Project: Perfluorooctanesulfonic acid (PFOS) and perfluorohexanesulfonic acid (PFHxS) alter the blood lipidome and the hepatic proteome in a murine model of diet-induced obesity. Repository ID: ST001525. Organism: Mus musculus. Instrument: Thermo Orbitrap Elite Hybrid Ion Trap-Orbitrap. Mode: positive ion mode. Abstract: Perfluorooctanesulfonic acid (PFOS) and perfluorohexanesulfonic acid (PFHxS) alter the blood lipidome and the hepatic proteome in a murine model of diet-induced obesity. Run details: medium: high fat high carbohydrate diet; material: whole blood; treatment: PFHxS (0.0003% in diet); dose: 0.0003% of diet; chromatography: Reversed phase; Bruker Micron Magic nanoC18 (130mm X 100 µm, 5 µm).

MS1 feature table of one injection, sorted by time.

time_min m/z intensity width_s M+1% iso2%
47.53 354.677 3.7e3 24 - -
47.53 428.567 3.4e3 35 - -
47.53 860.325 2.7e3 21 - -
47.53 411.133 2.4e3 35 - -
47.53 390.112 2.3e3 17 - -
47.67 858.205 3.4e3 25 - -
47.67 429.437 3.0e3 33 - -
47.81 914.193 3.1e3 42 - -
47.81 428.392 2.2e3 26 - -
47.81 355.425 2.2e3 21 - -
47.88 1408.363 3.0e3 59 - -
47.88 945.197 2.8e3 59 - -
47.88 355.516 2.1e3 34 - -
47.95 538.162 7.0e3 103 - -
47.95 760.200 4.5e3 63 - -
47.95 799.158 4.5e3 46 - -
47.95 354.609 4.3e3 108 - -
47.95 638.214 4.0e3 25 - -
47.95 420.031 3.9e3 109 - -
47.95 487.076 3.5e3 62 - -
47.95 686.181 3.4e3 38 - -
47.95 827.192 2.9e3 46 - -
47.95 405.961 2.6e3 63 - -
47.95 435.085 2.6e3 29 - -
47.95 434.046 2.6e3 21 - -
47.95 354.545 2.4e3 42 - -
48.02 385.117 9.9e3 25 - -
48.02 460.987 3.3e3 224 - -
48.02 1410.360 3.2e3 42 - -
48.02 509.100 3.1e3 21 - -
48.02 721.201 2.9e3 63 - -
48.02 354.635 2.8e3 34 - -
48.02 355.501 2.5e3 34 - -
48.16 545.133 4.0e3 38 - -
48.23 852.229 7.0e3 42 84 82
48.23 544.137 6.6e3 42 - -
48.23 541.174 4.1e3 33 - -
48.23 398.386 3.0e3 33 - -
48.23 604.139 2.0e3 21 - -
48.30 550.058 3.3e3 63 - -
48.37 360.067 5.2e3 33 - -
48.37 355.420 2.4e3 33 - -
48.44 520.102 3.3e3 87 - -
48.51 693.152 4.0e3 70 - -
48.51 551.056 2.3e3 63 - -
48.65 645.202 1.3e4 29 54 -
48.65 541.120 1.2e4 74 51 -
48.65 1061.228 9.9e3 21 73 -
48.65 1081.260 7.4e3 29 - -
48.65 1096.256 7.3e3 21 - -
48.65 603.139 6.3e3 108 - -
48.65 983.276 5.7e3 49 - -
48.65 493.386 5.4e3 61 - -
48.65 492.034 4.9e3 45 - -
48.65 1266.321 4.0e3 58 - -
48.65 787.128 3.5e3 80 - -
48.65 535.006 3.4e3 50 - -
48.71 985.231 1.3e4 20 - -
48.71 483.075 1.1e4 45 - -
48.71 1303.317 7.8e3 24 - -
48.71 452.076 7.6e3 20 - -
48.71 1150.323 7.4e3 49 - -
48.71 989.188 7.2e3 41 - -
48.71 1295.362 7.2e3 33 82 -
48.71 1009.238 6.9e3 57 - -
48.71 1294.362 5.2e3 28 - -
48.71 1056.273 4.5e3 54 - -
48.71 428.739 4.5e3 33 - -
48.71 419.038 4.3e3 42 - -
48.71 564.110 4.0e3 50 - -
48.71 1003.285 4.0e3 83 - -
48.71 370.241 2.9e3 46 - -
48.98 931.201 9.6e3 45 - -
49.05 358.048 7.3e3 28 - -
49.05 990.190 5.2e3 49 - -
49.05 355.531 5.1e3 32 - -
49.05 472.097 4.7e3 36 - -
49.12 737.177 5.5e3 33 - -
49.18 652.193 9.7e3 52 - -
49.18 769.132 7.0e3 128 - -
49.18 633.091 6.3e3 49 - -
49.18 683.006 5.0e3 70 - -
49.18 547.402 4.7e3 66 - -
49.18 1170.275 4.6e3 82 - -
49.25 619.136 1.4e4 25 - -
49.25 354.192 1.1e4 53 - -
49.25 476.174 8.4e3 45 - -
49.25 569.383 8.1e3 29 - -
49.25 788.614 7.4e3 33 - -
49.25 861.127 5.2e3 25 - -
49.25 1410.361 3.8e3 16 - -
49.25 398.117 3.6e3 45 - -
49.32 355.334 6.7e3 81 - -
49.39 385.241 5.9e3 65 - -
49.39 375.102 5.8e3 60 - -
49.39 428.734 5.0e3 28 - -
49.39 367.336 4.9e3 98 - -
49.39 784.583 4.8e3 16 - -
49.39 355.391 4.1e3 56 - -
49.46 375.077 1.3e4 118 - -
49.46 519.102 1.3e4 61 - -
49.46 404.979 8.8e3 65 - -
49.46 1025.216 6.5e3 85 - -
49.46 370.355 5.8e3 77 - -
49.46 616.180 5.5e3 40 - -
49.46 354.670 5.2e3 44 - -
49.46 361.060 5.0e3 52 - -
49.53 485.115 3.5e3 33 - -
49.67 427.923 1.2e4 97 - -
49.67 428.588 6.9e3 20 - -
49.67 429.554 6.4e3 32 - -
49.67 354.807 6.1e3 77 - -
49.72 384.987 8.0e3 32 - -
49.72 462.948 8.0e3 64 - -
49.79 428.739 7.9e3 28 - -
49.86 567.069 1.3e4 88 - -
49.86 374.102 1.3e4 81 - -
49.86 442.011 1.2e4 40 - -
49.86 384.041 1.1e4 28 - -
49.86 804.157 9.9e3 28 - -
49.86 699.056 9.9e3 93 - -
49.99 383.331 1.4e4 154 - -
49.99 363.022 1.3e4 97 - -
49.99 496.201 9.7e3 28 - -
50.06 485.152 1.1e4 52 - -
50.06 457.120 1.1e4 84 - -
50.06 608.988 1.1e4 125 - -
50.06 460.136 1.0e4 69 - -
50.06 487.076 9.4e3 109 - -
50.13 860.325 1.4e4 52 - -
50.13 461.951 1.3e4 93 - -
50.13 787.127 1.3e4 48 - -
50.13 536.165 1.2e4 77 - -
50.13 901.210 1.2e4 24 - -
50.13 1095.256 1.2e4 44 - -
50.13 414.063 1.1e4 40 - -
50.13 804.261 1.1e4 97 - -
50.13 550.628 1.1e4 72 - -
50.13 460.988 8.0e3 65 - -
50.20 551.502 1.4e4 80 - -
50.20 817.256 1.4e4 68 75 -
50.20 702.212 1.3e4 65 - -
50.20 471.135 1.3e4 142 - -
50.20 737.179 1.3e4 65 - -
50.20 951.196 1.1e4 53 - -
50.20 537.534 1.1e4 60 - -
50.20 949.196 1.1e4 72 - -
50.20 914.192 1.0e4 56 - -
50.20 564.111 1.0e4 60 - -
50.20 354.347 1.0e4 121 - -
50.20 531.102 1.0e4 97 - -
50.20 501.629 1.0e4 52 - -
50.20 555.190 9.8e3 56 - -
50.20 647.201 9.8e3 60 - -
50.20 811.196 8.9e3 44 - -
50.27 1056.273 1.3e4 65 - -
50.27 837.215 1.3e4 60 - -
50.27 354.337 1.2e4 117 - -
50.27 457.083 1.1e4 141 - -
50.27 559.131 9.2e3 85 - -
50.34 1294.361 1.2e4 52 - -
50.34 571.166 1.2e4 60 - -
50.34 495.188 9.7e3 57 - -
50.40 710.166 1.3e4 64 - -
50.40 909.236 7.4e3 52 - -
50.47 913.190 1.2e4 48 - -
50.47 577.089 9.3e3 49 - -
50.47 663.452 9.2e3 51 - -
50.52 689.229 8.7e3 61 - -
50.52 597.411 7.9e3 81 - -
50.59 569.205 9.1e3 16 - -
50.59 472.097 8.5e3 85 - -
50.59 703.212 6.3e3 20 - -
50.66 360.062 5.7e3 74 - -
50.73 792.243 9.0e3 57 - -
50.73 570.546 7.5e3 66 - -
50.73 587.547 7.1e3 53 - -
50.73 360.323 7.0e3 45 - -
50.80 663.177 1.0e4 48 - -
50.80 413.267 8.6e3 36 - -
50.87 774.600 1.4e4 73 - -
50.87 732.552 1.4e4 74 - -
50.87 525.179 1.3e4 61 - -
50.87 908.235 9.8e3 61 - -
50.87 375.077 9.7e3 41 - -
50.87 770.605 8.9e3 53 - -
50.87 814.630 8.3e3 57 - -
50.87 772.621 8.1e3 53 - -
50.87 828.549 7.7e3 53 - -
50.87 834.599 7.4e3 62 - -
50.87 814.556 7.3e3 49 - -
50.87 720.588 7.0e3 58 - -
50.87 700.197 6.6e3 24 - -
50.87 705.207 6.3e3 33 - -
50.93 482.324 1.1e4 62 - -
51.07 381.297 6.8e3 54 - -
51.07 748.611 4.4e3 41 - -
51.21 813.617 1.1e4 62 - -
51.21 756.552 1.0e4 75 - -
51.21 627.533 9.6e3 69 - -
51.21 791.559 6.3e3 46 - -
51.21 733.556 6.0e3 50 - -
51.21 543.324 5.7e3 50 - -
51.21 771.608 5.6e3 33 - -
51.21 811.159 5.3e3 42 - -
51.21 435.079 5.3e3 29 - -
51.21 824.577 4.3e3 33 - -
51.21 404.961 4.2e3 29 - -
51.21 816.572 4.1e3 42 - -
51.21 815.560 3.6e3 33 - -
51.28 464.314 5.4e3 55 - -
51.34 766.536 3.8e3 20 - -
51.34 802.593 2.7e3 33 - -
51.41 522.345 5.1e3 46 - -
51.41 636.421 2.6e3 30 - -
51.48 524.370 7.0e3 54 - -
51.48 567.323 6.1e3 58 - -
51.48 516.305 5.4e3 42 - -
51.48 768.588 5.0e3 46 - -
51.48 799.565 3.2e3 26 - -
51.48 773.624 3.0e3 33 - -
51.48 721.592 2.6e3 30 - -
51.48 411.094 2.5e3 30 - -
51.48 650.437 2.5e3 30 - -
51.69 354.347 2.4e3 22 - -
51.69 385.346 2.0e3 35 - -
51.69 399.326 1.6e3 37 - -
51.69 690.468 1.5e3 92 - -
51.69 383.101 1.5e3 37 - -
51.76 450.297 4.2e3 34 - -
51.76 401.341 1.5e3 71 - -
51.84 391.091 9.1e3 15 - -
51.91 414.057 1.1e3 33 - -
51.98 364.261 4.9e3 85 - -
52.03 550.327 5.3e3 37 37 -
52.07 371.162 4.1e3 63 - -
52.07 385.178 2.5e3 93 - -
52.07 507.247 2.3e3 42 - -
52.07 772.584 8.4e2 17 - -
52.13 355.532 1.1e3 21 - -
52.19 471.130 1.1e4 21 24 -
52.19 449.148 8.0e3 21 18 -
52.19 392.293 2.9e3 85 - -
52.19 493.113 1.3e3 14 - -
52.19 763.603 1.2e3 24 - -
52.19 367.320 9.6e2 36 - -
52.24 353.268 1.3e3 30 - -
52.24 622.514 1.0e3 46 - -
52.30 377.091 7.7e3 57 18 -
52.30 525.374 9.6e2 24 - -
52.35 387.193 6.1e3 54 23 -
52.35 433.047 1.2e3 94 - -
52.35 398.117 9.2e2 25 - -
52.35 472.096 8.6e2 22 - -
52.35 467.336 8.5e2 24 - -
52.38 357.146 5.7e3 65 20 -
52.38 397.107 1.4e3 51 - -
52.43 400.579 1.7e3 62 - -
52.43 363.196 1.5e3 71 - -
52.45 399.080 7.9e3 57 - -
52.45 453.170 5.3e3 57 - -
52.45 377.399 2.6e3 100 - -
52.45 727.194 2.2e3 98 - -
52.45 443.929 1.3e3 37 - -
52.45 440.345 8.5e2 21 - -
52.45 805.263 8.3e2 16 - -
52.49 392.157 3.7e3 44 - -
52.49 477.316 3.1e3 44 - -
52.49 365.146 2.2e3 47 - -
52.49 465.250 1.9e3 47 - -
52.49 620.943 1.6e3 67 - -
52.49 567.068 1.1e3 44 - -
52.49 428.476 9.6e2 23 - -
52.51 544.907 6.3e3 41 - -
52.51 579.916 2.7e3 41 - -
52.51 369.140 2.4e3 44 - -
52.51 410.168 1.7e3 41 - -
52.51 507.363 1.5e3 75 - -
52.51 603.103 1.2e3 67 - -
52.51 562.348 1.0e3 21 - -
52.51 443.253 8.8e2 39 - -
52.51 370.122 7.8e2 11 - -
52.54 354.056 1.6e3 61 - -
52.54 379.161 1.4e3 47 - -
52.54 591.533 1.4e3 50 - -
52.54 914.142 9.9e2 36 - -
52.54 449.121 8.9e2 21 - -
52.54 712.178 7.4e2 22 - -
52.60 487.104 1.2e3 29 - -
52.60 507.084 9.9e2 44 - -
52.68 418.880 9.3e3 43 - -
52.68 351.130 2.8e3 51 - -
52.68 911.143 2.8e3 74 71 55
52.68 459.248 1.8e3 57 - -
52.68 383.156 1.5e3 44 - -
52.68 367.194 1.4e3 50 - -
52.68 361.273 1.3e3 64 - -
52.68 763.600 1.2e3 47 - -
52.68 655.564 1.2e3 46 - -
52.68 465.144 1.1e3 43 - -
52.68 537.227 1.0e3 106 - -
52.68 359.239 8.7e2 58 - -
52.75 625.084 1.7e3 58 - -
52.75 408.909 1.4e3 48 - -
52.75 406.172 1.3e3 44 - -
52.75 367.882 1.3e3 29 - -
52.75 441.297 1.3e3 44 - -
52.75 597.359 1.1e3 80 - -
52.75 696.132 1.1e3 43 - -
52.75 465.083 1.1e3 39 - -
52.75 516.129 9.8e2 31 - -
52.75 575.095 9.1e2 47 - -
52.80 518.321 8.1e3 62 - -
52.80 648.278 1.9e3 55 - -
52.80 597.927 1.6e3 67 - -
52.80 437.193 1.1e3 55 - -
52.80 374.102 1.1e3 40 - -
52.80 433.064 9.6e2 28 - -
52.84 495.128 7.6e3 69 20 -
52.84 436.890 6.4e3 43 - -
52.84 506.359 4.6e3 59 - -
52.84 696.278 2.5e3 33 - -
52.84 481.263 1.2e3 46 - -
52.84 821.094 1.1e3 70 - -
52.84 580.123 9.8e2 75 - -
52.92 724.196 1.3e4 101 56 -
52.92 570.546 1.1e4 58 38 8
52.92 459.906 6.7e3 47 - -
52.92 424.897 3.7e3 59 - -
52.92 507.121 3.4e3 52 - -
52.92 596.354 3.2e3 85 - -
52.92 605.549 3.2e3 79 46 -
52.92 396.370 2.4e3 73 - -
52.92 477.916 2.2e3 64 - -
52.92 629.549 1.5e3 61 - -
52.92 581.284 1.4e3 31 - -
52.92 677.297 1.3e3 58 - -
52.92 664.454 1.1e3 28 - -
52.92 909.545 1.1e3 80 - -
52.92 599.251 1.0e3 36 - -
52.92 1003.243 9.9e2 80 - -
52.92 608.355 9.2e2 70 - -
52.92 622.406 9.1e2 50 - -
52.98 511.388 5.8e3 33 30 -
52.98 430.888 3.3e3 27 - -
52.98 597.058 3.2e3 67 43 -
52.98 483.248 3.1e3 42 - -
52.98 554.853 2.2e3 47 - -
52.98 710.181 2.1e3 86 59 44
52.98 601.517 1.8e3 63 - -
52.98 656.318 1.3e3 67 - -
52.98 361.032 1.3e3 69 - -
52.98 560.870 1.3e3 63 - -
52.98 698.294 1.2e3 56 - -
52.98 420.992 1.1e3 91 - -
52.98 614.178 9.7e2 65 - -
52.98 477.357 9.3e2 39 - -
53.03 672.278 5.1e3 31 29 -
53.03 610.369 3.4e3 117 36 -
53.03 575.502 1.6e3 65 - -
53.03 454.901 1.6e3 75 - -
53.03 552.344 1.5e3 38 - -
53.03 855.515 1.1e3 54 - -
53.03 523.114 1.1e3 62 - -
53.03 813.682 1.1e3 87 - -
53.03 728.193 9.0e2 29 - -
53.03 758.533 7.4e2 37 - -
53.09 577.518 1.3e4 45 40 -
53.09 529.399 8.5e3 41 28 -
53.09 597.411 7.1e3 45 40 -
53.09 603.533 6.9e3 50 45 -
53.09 726.194 4.6e3 104 - -
53.09 636.386 3.7e3 51 36 -
53.09 425.288 3.2e3 62 - -
53.09 731.605 3.1e3 91 45 -
53.09 519.324 2.2e3 72 - -
53.09 551.381 1.8e3 37 - -
53.09 652.380 1.7e3 66 - -
53.09 485.113 1.6e3 31 - -
53.09 692.413 1.4e3 63 - -
53.09 618.375 1.2e3 66 - -
53.09 727.369 1.2e3 48 - -
53.09 704.412 1.1e3 58 - -
53.09 796.583 1.1e3 54 - -
53.09 623.316 1.0e3 58 - -
53.09 594.376 1.0e3 23 - -
53.09 723.437 9.6e2 42 - -
53.09 508.339 9.6e2 23 - -
53.09 569.540 8.8e2 23 - -
53.09 841.154 8.5e2 64 - -
53.14 655.314 3.3e3 79 - -
53.14 570.355 3.1e3 52 38 -
53.14 674.295 2.5e3 41 - -
53.14 725.556 1.9e3 52 - -
53.14 666.397 1.8e3 86 - -
53.14 859.529 1.6e3 62 - -
53.14 822.584 1.4e3 91 - -
53.14 489.092 1.3e3 42 - -
53.14 650.402 1.3e3 121 - -
53.14 705.579 1.3e3 86 - -
